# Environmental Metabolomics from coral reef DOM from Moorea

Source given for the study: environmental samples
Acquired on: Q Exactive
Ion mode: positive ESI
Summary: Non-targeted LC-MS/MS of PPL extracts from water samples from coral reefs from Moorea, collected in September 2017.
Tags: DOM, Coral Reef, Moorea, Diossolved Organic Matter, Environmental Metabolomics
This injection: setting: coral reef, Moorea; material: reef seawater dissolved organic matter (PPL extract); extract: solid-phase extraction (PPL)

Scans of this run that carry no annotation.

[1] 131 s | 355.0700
83.0494 | 49
87.0443 | 34
97.0283 | 23
111.0442 | 999
136.9944 | 26
194.9996 | 72
235.0240 | 24
251.0262 | 117
319.1266 | 32
337.1000 | 35
337.1384 | 56
338.1293 | 34
355.0735 | 349

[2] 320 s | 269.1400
89.0598 | 379
105.0701 | 324
107.0856 | 477
121.0649 | 361
123.0805 | 361
125.0599 | 730
131.0857 | 448
135.0806 | 504
137.0600 | 410
145.1014 | 420
149.0601 | 442
149.0962 | 443
159.0808 | 477
159.1171 | 357
163.0756 | 490
163.1121 | 319
167.0706 | 315
167.1067 | 317
173.0965 | 372
177.0551 | 599
177.0909 | 666
181.0861 | 359
191.0703 | 357
191.1067 | 801
195.1016 | 337
205.0854 | 337
205.1225 | 412
209.0818 | 470
209.1173 | 999
219.1022 | 499
219.1379 | 332
233.1178 | 465
237.0759 | 757
237.1121 | 556
251.1276 | 860
269.1366 | 611

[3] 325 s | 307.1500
81.0702 | 652
93.0702 | 665
95.0858 | 623
105.0701 | 747
107.0858 | 633
109.0649 | 574
119.0858 | 828
131.0858 | 867
133.1014 | 566
135.0805 | 523
143.0859 | 784
145.1015 | 840
147.0808 | 522
157.1016 | 883
159.0810 | 578
159.1171 | 891
161.0964 | 888
169.1014 | 805
173.0964 | 697
183.1172 | 596
185.1328 | 514
187.1119 | 621
197.1329 | 999
201.1279 | 636
211.1485 | 812
215.1071 | 655
215.1435 | 746
229.1227 | 553
229.1590 | 825
239.1440 | 614
243.1378 | 759
257.1544 | 835
271.1335 | 761
271.1700 | 711
289.1448 | 877
289.1805 | 868

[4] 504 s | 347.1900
81.0702 | 760
93.0701 | 853
95.0857 | 761
105.0701 | 709
107.0857 | 856
109.1014 | 820
119.0857 | 804
121.1015 | 657
129.0185 | 999
131.0858 | 853
133.1014 | 687
135.0805 | 533
143.0858 | 719
145.1015 | 928
147.0807 | 530
157.1015 | 842
159.0809 | 625
159.1171 | 757
169.1013 | 552
171.1170 | 785
173.0963 | 633
183.1172 | 621
185.1329 | 740
195.1173 | 680
199.1120 | 528
199.1486 | 530
209.1330 | 670
213.1278 | 766
227.1436 | 917
269.1541 | 672
283.1699 | 774
287.1646 | 983
297.1854 | 608
301.1798 | 601
311.1647 | 661
329.1753 | 828

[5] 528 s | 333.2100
81.0702 | 462
93.0701 | 410
95.0857 | 490
97.0649 | 329
105.0701 | 531
107.0857 | 638
109.1014 | 485
119.0857 | 544
121.0649 | 241
121.1014 | 307
131.0857 | 431
133.1013 | 489
135.0806 | 296
143.0858 | 353
145.1014 | 639
147.1171 | 310
157.1015 | 512
159.0809 | 249
159.1171 | 517
161.0964 | 299
163.0756 | 256
169.1011 | 271
171.1171 | 445
173.0965 | 242
173.1328 | 310
183.1171 | 241
185.1329 | 378
195.1174 | 265
199.1121 | 244
213.1278 | 317
217.1227 | 260
269.1902 | 347
287.2008 | 268
297.1843 | 456
315.1948 | 517
333.2054 | 999

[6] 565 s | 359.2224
81.0702 | 629
91.0544 | 297
93.0700 | 527
95.0857 | 393
105.0700 | 677
107.0857 | 451
109.1014 | 765
119.0857 | 700
129.0184 | 735
131.0857 | 551
133.1013 | 383
139.0028 | 386
143.0858 | 659
145.1014 | 571
147.0806 | 323
155.0858 | 549
157.0135 | 751
157.1015 | 646
159.1171 | 401
169.1014 | 502
171.1172 | 459
173.0965 | 314
181.1014 | 315
183.1171 | 871
185.0811 | 344
185.1330 | 296
195.1173 | 395
197.1328 | 999
207.1174 | 427
211.1126 | 329
225.1279 | 791
243.1385 | 562
253.1953 | 338
281.1899 | 580
299.1999 | 949
359.2275 | 617

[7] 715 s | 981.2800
75.0265 | 35
76.0215 | 26
91.0576 | 478
149.0456 | 197
167.0557 | 480
168.0583 | 34
173.0655 | 31
221.0848 | 262
225.0437 | 295
226.0435 | 56
227.0233 | 47
239.0953 | 490
240.0966 | 152
242.9221 | 41
243.7514 | 30
281.0512 | 126
283.0314 | 43
285.0100 | 160
299.0616 | 999
300.0621 | 324
309.7136 | 34
342.9959 | 33
344.9771 | 126
355.0710 | 285
356.0722 | 159
359.0295 | 498
360.0293 | 280
415.0375 | 63
416.0386 | 46
429.0894 | 219
430.0904 | 174
447.3464 | 46
465.8028 | 41
561.5602 | 39
585.8434 | 35
784.5332 | 34

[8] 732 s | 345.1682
90.1219 | 7
95.8539 | 9
264.0551 | 8
345.1681 | 999

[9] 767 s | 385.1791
121.8692 | 24
221.1609 | 26
285.0949 | 181
385.1825 | 999
